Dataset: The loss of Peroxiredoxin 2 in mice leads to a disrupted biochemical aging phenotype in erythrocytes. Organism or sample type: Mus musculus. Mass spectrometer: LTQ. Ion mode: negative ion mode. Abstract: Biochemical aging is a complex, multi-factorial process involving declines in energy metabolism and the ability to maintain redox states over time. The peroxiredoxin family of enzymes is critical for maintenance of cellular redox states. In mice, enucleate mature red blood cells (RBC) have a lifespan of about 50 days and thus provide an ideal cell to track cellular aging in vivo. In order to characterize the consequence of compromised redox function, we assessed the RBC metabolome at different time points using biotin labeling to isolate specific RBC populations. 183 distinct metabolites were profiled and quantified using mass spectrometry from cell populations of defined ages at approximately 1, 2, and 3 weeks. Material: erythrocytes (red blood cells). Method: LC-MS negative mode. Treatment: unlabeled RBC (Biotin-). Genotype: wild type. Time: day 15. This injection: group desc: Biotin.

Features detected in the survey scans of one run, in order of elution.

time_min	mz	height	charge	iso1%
6.12	508.5	4.0e3	-	-
6.12	818.6	3.8e3	-	-
6.12	653.9	3.2e3	-	-
6.12	361.2	3.2e3	-	-
6.12	619.6	3.0e3	-	-
6.12	534.7	2.8e3	-	-
6.12	817.4	2.8e3	-	-
6.12	814.7	2.7e3	-	-
6.12	495.4	2.3e3	-	-
6.12	668.8	5.1e3	-	-
6.12	677.8	4.5e3	-	-
6.12	422.4	4.2e3	-	-
6.12	238.2	3.7e3	-	-
6.12	721.1	3.2e3	-	-
6.12	747.8	3.0e3	-	-
6.12	911.3	2.3e3	-	-
6.13	475.3	9.3e3	-	-
6.13	889.4	7.9e3	1	49
6.13	880.3	7.9e3	-	-
6.13	890.0	5.7e3	-	-
6.13	639.1	4.4e3	-	-
6.13	714.3	4.1e3	-	-
6.13	272.3	4.0e3	-	-
6.13	541.3	3.9e3	-	-
6.13	292.4	3.2e3	-	-
6.13	838.0	3.0e3	-	-
6.13	305.3	2.8e3	-	-
6.13	628.5	2.8e3	-	-
6.13	693.5	2.7e3	-	-
6.13	234.1	2.6e3	-	-
6.13	675.7	2.3e3	-	-
6.14	868.3	6.1e3	-	-
6.14	413.1	5.8e3	-	-
6.14	721.6	5.5e3	-	-
6.14	661.7	5.3e3	-	-
6.14	864.6	3.9e3	-	-
6.14	461.4	3.5e3	-	-
6.14	240.2	3.3e3	-	-
6.14	655.2	3.0e3	-	-
6.14	427.3	2.6e3	-	-
6.14	488.4	1.6e3	-	-
6.15	162.2	8.4e3	-	-
6.15	373.9	7.7e3	-	-
6.15	863.2	6.7e3	-	-
6.15	326.5	5.8e3	-	-
6.15	451.7	5.0e3	-	-
6.15	408.6	4.9e3	-	-
6.15	509.3	4.5e3	-	-
6.15	360.1	3.7e3	-	-
6.15	894.1	3.4e3	-	-
6.15	842.4	3.2e3	-	-
6.15	928.1	2.6e3	1	60
6.15	725.8	2.5e3	-	-
6.15	306.4	2.0e3	-	-
6.15	810.6	2.0e3	-	-
6.15	110.2	1.9e3	-	-
6.15	792.4	9.9e3	1	47
6.15	408.1	6.2e3	-	-
6.15	372.2	4.2e3	-	-
6.15	734.9	3.7e3	-	-
6.15	840.1	3.1e3	-	-
6.15	356.2	2.0e3	-	-
6.15	307.3	2.0e3	-	-
6.15	687.2	1.8e3	-	-
6.16	181.1	8.9e3	-	-
6.16	298.4	8.1e3	-	-
6.16	407.7	7.5e3	-	-
6.16	419.6	6.3e3	-	-
6.16	301.3	5.8e3	-	-
6.16	296.3	4.8e3	-	-
6.16	819.3	4.6e3	-	-
6.16	680.0	4.5e3	-	-
6.16	237.1	4.4e3	-	-
6.16	780.6	3.0e3	-	-
6.16	462.4	2.1e3	-	-
6.16	706.1	1.3e3	-	-
6.17	773.6	7.9e3	-	-
6.17	276.4	5.4e3	-	-
6.17	775.6	4.7e3	-	-
6.17	714.5	4.6e3	-	-
6.17	355.3	4.3e3	-	-
6.17	610.8	3.5e3	-	-
6.17	275.2	3.3e3	-	-
6.17	778.6	3.3e3	-	-
6.17	384.4	3.2e3	-	-
6.17	524.8	2.7e3	-	-
6.17	349.4	2.6e3	-	-
6.17	512.5	2.5e3	-	-
6.17	538.7	2.4e3	-	-
6.17	521.6	2.1e3	-	-
6.17	370.8	2.0e3	-	-
6.17	374.4	6.8e3	-	-
6.17	312.7	5.7e3	-	-
6.17	881.5	5.2e3	-	-
6.17	203.2	5.1e3	-	-
6.17	724.5	4.6e3	-	-
6.17	654.6	4.4e3	-	-
6.17	710.4	4.3e3	-	-
6.17	314.3	4.3e3	-	-
6.17	423.7	3.7e3	-	-
6.17	428.4	2.9e3	-	-
6.17	796.3	2.9e3	-	-
6.18	474.7	5.0e3	-	-
6.18	266.3	4.2e3	-	-
6.18	901.5	3.4e3	-	-
6.18	305.0	3.4e3	-	-
6.18	909.9	3.2e3	-	-
6.18	378.4	2.7e3	-	-
6.18	426.4	2.5e3	-	-
6.18	358.0	1.8e3	-	-
6.19	506.7	1.3e4	-	-
6.19	147.1	8.0e3	-	-
6.19	879.5	6.1e3	-	-
6.19	520.5	5.6e3	-	-
6.19	375.2	5.1e3	1	41
6.19	400.6	4.0e3	-	-
6.19	536.5	3.9e3	1	49
6.19	549.2	3.9e3	-	-
6.19	416.4	3.7e3	-	-
6.19	356.7	3.6e3	-	-
6.19	258.4	3.3e3	-	-
6.19	144.3	1.1e4	-	-
6.19	415.3	6.5e3	-	-
6.19	439.7	4.6e3	-	-
6.19	154.3	4.3e3	-	-
6.19	504.4	4.1e3	-	-
6.19	202.3	3.3e3	-	-
6.19	689.8	2.7e3	-	-
6.19	350.5	2.6e3	-	-
6.19	491.7	2.4e3	-	-
6.19	449.4	2.3e3	-	-
6.19	550.3	2.3e3	-	-
6.19	919.1	2.2e3	-	-
6.19	450.5	1.9e3	-	-
6.20	690.5	5.6e3	-	-
6.20	443.4	4.2e3	-	-
6.20	824.3	3.8e3	-	-
6.20	662.4	3.6e3	-	-
6.20	438.4	2.6e3	-	-
6.20	681.5	2.5e3	-	-
6.20	828.6	2.5e3	-	-
6.20	422.5	2.1e3	-	-
6.21	862.5	1.3e4	1	41
6.21	749.5	7.4e3	1	53
6.21	709.3	6.0e3	-	-
6.21	793.3	5.3e3	-	-
6.21	803.9	4.5e3	-	-
6.21	393.4	4.3e3	-	-
6.21	667.8	3.8e3	-	-
6.21	304.2	2.0e3	-	-
6.22	871.2	1.2e4	1	57
6.22	821.3	8.7e3	-	-
6.22	877.6	7.4e3	-	-
6.22	382.5	4.7e3	-	-
6.22	456.6	4.4e3	-	-
6.22	453.5	3.1e3	-	-
6.22	434.5	2.2e3	-	-
6.22	391.1	2.1e3	-	-
6.22	383.5	2.0e3	-	-
6.22	884.0	1.2e4	-	-
6.22	889.1	8.5e3	-	-
6.22	850.3	3.6e3	1	51
6.22	387.5	2.8e3	-	-
6.22	841.9	2.3e3	-	-
6.22	954.9	1.4e3	-	-
6.23	400.3	4.2e3	-	-
6.23	355.0	4.0e3	-	-
6.23	659.3	3.6e3	-	-
6.23	395.2	3.2e3	-	-
6.23	461.0	3.0e3	-	-
6.23	324.5	2.8e3	-	-
6.23	218.3	2.7e3	-	-
6.23	777.7	2.1e3	-	-
6.23	494.2	2.0e3	-	-
6.23	786.4	1.4e3	-	-
6.24	765.5	1.3e4	-	-
6.24	182.2	1.2e4	-	-
6.24	794.1	1.1e4	-	-
6.24	647.8	4.2e3	-	-
6.24	340.7	4.1e3	-	-
6.24	401.1	3.6e3	-	-
6.24	451.4	3.1e3	-	-
6.24	751.3	2.9e3	1	45
6.24	639.5	2.7e3	-	-
6.24	624.8	2.5e3	-	-
6.24	676.8	2.4e3	-	-
6.24	457.4	2.3e3	-	-
6.24	675.7	1.8e3	-	-
6.24	388.7	1.8e3	-	-
6.24	892.6	1.8e3	-	-
6.24	670.4	1.1e3	-	-
6.24	872.8	1.1e4	-	-
6.24	507.4	9.0e3	-	-
6.24	860.9	8.2e3	-	-
6.24	328.6	7.7e3	-	-
6.24	889.9	4.8e3	-	-
6.24	412.5	3.9e3	-	-
6.24	637.7	3.6e3	-	-
6.24	386.7	3.5e3	-	-
6.24	553.6	3.1e3	-	-
6.24	535.0	2.9e3	-	-
6.24	904.7	2.3e3	-	-
6.24	634.3	2.3e3	-	-
6.24	894.0	2.0e3	-	-
6.25	830.9	7.9e3	-	-
6.25	723.5	6.4e3	-	-
6.25	819.2	6.1e3	-	-
6.25	722.5	5.4e3	-	-
6.25	779.9	5.4e3	1	46
6.25	552.6	4.8e3	-	-
6.25	867.2	4.6e3	-	-
6.25	442.6	4.5e3	-	-
6.25	654.0	3.7e3	-	-
6.25	708.2	3.3e3	-	-
6.25	652.7	3.1e3	-	-
6.25	521.4	2.7e3	-	-
6.25	691.9	2.5e3	-	-
6.25	479.7	2.4e3	-	-
6.25	882.0	2.3e3	-	-
6.25	341.2	2.3e3	-	-
6.25	452.5	2.3e3	-	-
6.25	342.5	2.1e3	-	-
6.25	878.6	1.9e3	-	-
6.25	772.8	1.9e3	-	-
6.25	825.4	1.6e3	-	-
6.25	812.4	1.2e3	-	-
6.26	464.5	1.1e4	-	-
6.26	763.8	8.8e3	-	-
6.26	554.5	8.6e3	-	-
6.26	178.2	7.5e3	-	-
6.26	809.2	5.7e3	-	-
6.26	441.4	5.3e3	-	-
6.26	393.1	4.7e3	-	-
6.26	508.0	4.7e3	-	-
6.26	869.3	4.4e3	-	-
6.26	690.1	3.9e3	-	-
6.26	461.4	3.8e3	-	-
6.26	592.7	2.9e3	-	-
6.26	323.2	2.8e3	-	-
6.26	901.7	2.4e3	-	-
6.26	266.7	2.3e3	-	-
6.26	504.6	2.2e3	-	-
6.26	584.3	1.9e3	-	-
6.26	694.0	1.7e3	-	-
6.26	775.7	1.6e3	-	-
6.27	606.8	8.3e3	-	-
6.27	474.4	3.2e3	-	-
6.27	678.5	3.1e3	-	-
6.27	635.4	2.7e3	-	-
6.27	651.6	2.7e3	-	-
6.27	463.7	2.6e3	-	-
6.27	413.5	2.5e3	-	-
6.27	287.3	2.5e3	-	-
6.27	424.4	2.4e3	-	-
6.27	472.3	2.2e3	-	-
6.27	767.4	2.1e3	-	-
6.27	290.4	2.0e3	-	-
6.27	673.6	1.9e3	-	-
6.27	595.7	1.9e3	-	-
6.27	609.3	1.8e3	-	-
6.27	349.4	1.8e3	-	-
6.27	543.3	1.6e3	-	-
6.27	435.4	1.5e3	-	-
6.27	840.9	1.1e3	-	-
6.27	425.3	9.6e3	1	44
6.27	795.2	5.3e3	-	-
6.27	505.2	4.9e3	-	-
6.27	849.1	4.5e3	-	-
6.27	606.0	4.2e3	-	-
6.27	380.5	2.8e3	-	-
6.27	879.6	2.4e3	-	-
6.27	588.5	2.2e3	-	-
6.27	571.6	1.7e3	-	-
6.27	590.6	1.5e3	-	-
6.27	496.5	1.3e3	-	-
6.27	308.3	1.3e3	-	-
6.28	607.8	5.5e3	-	-
6.28	273.2	2.5e3	-	-
6.28	637.5	2.3e3	-	-
6.28	788.0	1.8e3	-	-
6.28	493.3	1.6e3	-	-
6.28	430.3	1.4e3	-	-
6.28	497.6	1.0e3	-	-
6.29	335.2	3.1e3	-	-
6.29	355.7	1.9e3	-	-
6.29	804.7	1.6e3	-	-
6.29	826.4	1.2e3	-	-
6.30	326.6	3.5e3	-	-
6.30	490.6	2.0e3	-	-
6.30	474.9	1.5e3	-	-
6.31	458.9	1.9e3	-	-
6.31	586.3	1.8e3	-	-
6.31	540.4	9.7e2	-	-
6.32	484.7	2.6e3	-	-
6.32	413.1	2.6e3	-	-
6.32	428.8	2.1e3	-	-
6.32	322.6	2.0e3	-	-
6.32	443.5	1.9e3	-	-
6.32	628.4	1.9e3	-	-
6.32	395.8	1.8e3	-	-
6.32	337.4	1.7e3	-	-
6.32	228.3	1.1e4	-	-
6.32	478.8	2.5e3	-	-
6.32	564.6	2.2e3	1	40
6.32	324.3	2.1e3	-	-
6.32	412.5	2.1e3	-	-
6.32	369.9	1.8e3	-	-
6.32	444.0	1.8e3	-	-
6.32	437.8	1.4e3	-	-
6.32	481.9	1.2e3	-	-
6.33	418.3	7.4e3	-	-
6.33	524.2	3.5e3	-	-
6.33	501.9	2.9e3	-	-
6.33	431.5	2.4e3	-	-
6.33	268.3	2.3e3	-	-
6.33	449.4	2.2e3	-	-
6.33	445.9	2.1e3	-	-
6.33	394.5	2.1e3	-	-
6.33	336.7	1.5e3	-	-
6.33	612.9	1.5e3	-	-
6.33	435.4	1.2e3	-	-
6.33	546.7	1.1e3	-	-
6.33	391.6	1.0e3	-	-
6.34	400.8	4.9e3	-	-
6.34	233.1	4.5e3	-	-
6.34	236.2	2.7e3	-	-
6.34	238.1	2.6e3	-	-
6.34	586.8	2.6e3	-	-
6.34	409.0	2.5e3	-	-
6.34	493.7	1.8e3	-	-
6.34	456.7	1.8e3	-	-
6.34	400.3	1.7e3	-	-
6.34	434.8	1.4e3	-	-
6.34	602.9	9.9e2	-	-
6.35	250.7	1.1e4	-	-
6.35	334.6	8.5e3	-	-
6.35	242.3	5.3e3	-	-
6.35	440.5	4.9e3	-	-
6.35	156.3	4.2e3	-	-
6.35	326.4	2.7e3	-	-
6.35	448.5	2.7e3	-	-
6.35	506.8	2.5e3	-	-
6.35	218.2	2.5e3	-	-
6.35	416.0	2.0e3	-	-
6.35	385.7	1.9e3	-	-
6.35	623.6	1.8e3	-	-
6.35	427.4	1.8e3	-	-
6.35	345.9	1.8e3	-	-
6.35	433.0	1.5e3	-	-
6.35	810.6	1.4e3	-	-
6.35	708.6	1.3e3	-	-
6.35	678.3	1.3e3	-	-
6.35	642.4	1.0e3	-	-
6.35	259.0	9.8e3	-	-
6.35	160.5	6.1e3	-	-
6.35	356.6	5.5e3	-	-
6.35	273.9	4.5e3	-	-
6.35	363.0	2.2e3	-	-
6.35	608.9	1.8e3	-	-
6.35	455.6	1.6e3	-	-
6.35	386.8	1.5e3	-	-
6.35	433.9	1.5e3	-	-
6.35	263.1	1.4e3	-	-
6.35	471.4	1.3e3	-	-
6.35	516.9	1.3e3	-	-
6.35	457.5	1.1e3	-	-
6.36	338.5	3.7e3	-	-
6.36	378.6	3.6e3	-	-
6.36	409.9	3.0e3	-	-
6.36	387.6	2.8e3	-	-
6.36	419.2	2.2e3	-	-
6.36	342.8	1.8e3	-	-
6.36	388.6	1.7e3	-	-
6.36	481.2	1.3e3	-	-
6.36	503.2	1.2e3	-	-
6.36	520.6	9.8e2	-	-
6.37	329.6	4.3e3	-	-
6.37	192.2	3.7e3	-	-
6.37	373.9	2.5e3	-	-
6.37	426.5	2.3e3	-	-
6.37	428.1	1.6e3	-	-
6.37	502.7	1.5e3	-	-
6.37	393.1	1.5e3	-	-
6.37	511.5	1.4e3	-	-
6.37	358.1	1.3e3	-	-
6.37	731.4	9.8e2	-	-
6.37	417.4	4.3e3	-	-
6.37	399.6	3.2e3	-	-
6.37	500.6	2.1e3	-	-
6.37	408.0	2.0e3	-	-
6.37	343.4	1.9e3	-	-
6.37	445.2	1.8e3	-	-
6.37	532.2	1.6e3	-	-
6.37	496.9	1.6e3	-	-
6.37	377.9	1.5e3	-	-
6.37	486.5	1.5e3	-	-
6.37	655.7	1.4e3	-	-
6.37	411.8	1.3e3	-	-
6.37	526.7	1.3e3	-	-
6.37	533.3	1.0e3	-	-
